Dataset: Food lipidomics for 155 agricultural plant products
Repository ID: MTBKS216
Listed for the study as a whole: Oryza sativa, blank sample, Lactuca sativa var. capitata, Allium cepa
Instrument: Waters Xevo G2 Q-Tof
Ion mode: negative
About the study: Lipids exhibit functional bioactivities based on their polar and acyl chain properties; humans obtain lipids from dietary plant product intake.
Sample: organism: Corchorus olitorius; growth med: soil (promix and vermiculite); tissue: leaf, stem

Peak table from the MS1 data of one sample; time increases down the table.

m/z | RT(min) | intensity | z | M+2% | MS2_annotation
909.563 | 3.46 | 2.6e3 | - | - |
973.555 | 3.46 | 2.1e3 | 1 | - |
1007.526 | 3.46 | 9.1e2 | - | - |
865.512 | 3.47 | 5.7e3 | - | - |
738.508 | 3.49 | 9.6e3 | 1 | 13 | C41H74NO8P [M-H]-
764.517 | 3.49 | 8.1e2 | - | - |
705.449 | 3.50 | 5.6e3 | 1 | - |
767.489 | 3.50 | 1.2e3 | - | - |
981.578 | 3.52 | 2.7e5 | 1 | 21 |
815.498 | 3.52 | 2.2e5 | 1 | 19 |
935.573 | 3.52 | 1.7e4 | - | - |
791.498 | 3.52 | 7.9e3 | 1 | - |
995.594 | 3.52 | 7.8e3 | 1 | - |
998.569 | 3.52 | 6.2e3 | 1 | 15 |
1095.556 | 3.52 | 2.7e3 | - | - |
765.485 | 3.52 | 2.3e3 | - | - |
831.504 | 3.56 | 1.3e4 | 1 | - | C43H77O13P [M-H]-
971.552 | 3.56 | 1.6e3 | - | - |
844.525 | 3.56 | 1.2e3 | - | - |
741.474 | 3.59 | 4.9e4 | 1 | - |
841.517 | 3.59 | 1.6e4 | 1 | - |
857.518 | 3.59 | 4.2e3 | - | - |
822.530 | 3.63 | 2.2e4 | 1 | 14 | PC 36:6, C44H76NO8P [M+HCOO]-
957.579 | 3.63 | 6.3e3 | 1 | - |
178.845 | 3.63 | 8.8e2 | - | - |
744.491 | 3.65 | 2.5e4 | - | - |
805.511 | 3.65 | 8.1e3 | - | - |
843.412 | 3.65 | 2.5e3 | - | - |
817.515 | 3.68 | 6.2e4 | 1 | - |
707.467 | 3.68 | 1.3e4 | - | - | C40H68O8P-
769.502 | 3.68 | 1.7e3 | - | - |
740.521 | 3.68 | 1.3e3 | - | - |
717.467 | 3.68 | 1.3e3 | - | - |
983.596 | 3.71 | 2.6e4 | 1 | - |
1489.977 | 3.74 | 3.1e3 | - | - |
681.449 | 3.74 | 2.1e3 | - | - |
841.455 | 3.74 | 1.6e3 | - | - |
1492.002 | 3.74 | 1.4e3 | - | - |
859.541 | 3.77 | 4.0e3 | - | - |
1518.015 | 3.77 | 3.1e3 | 1 | - |
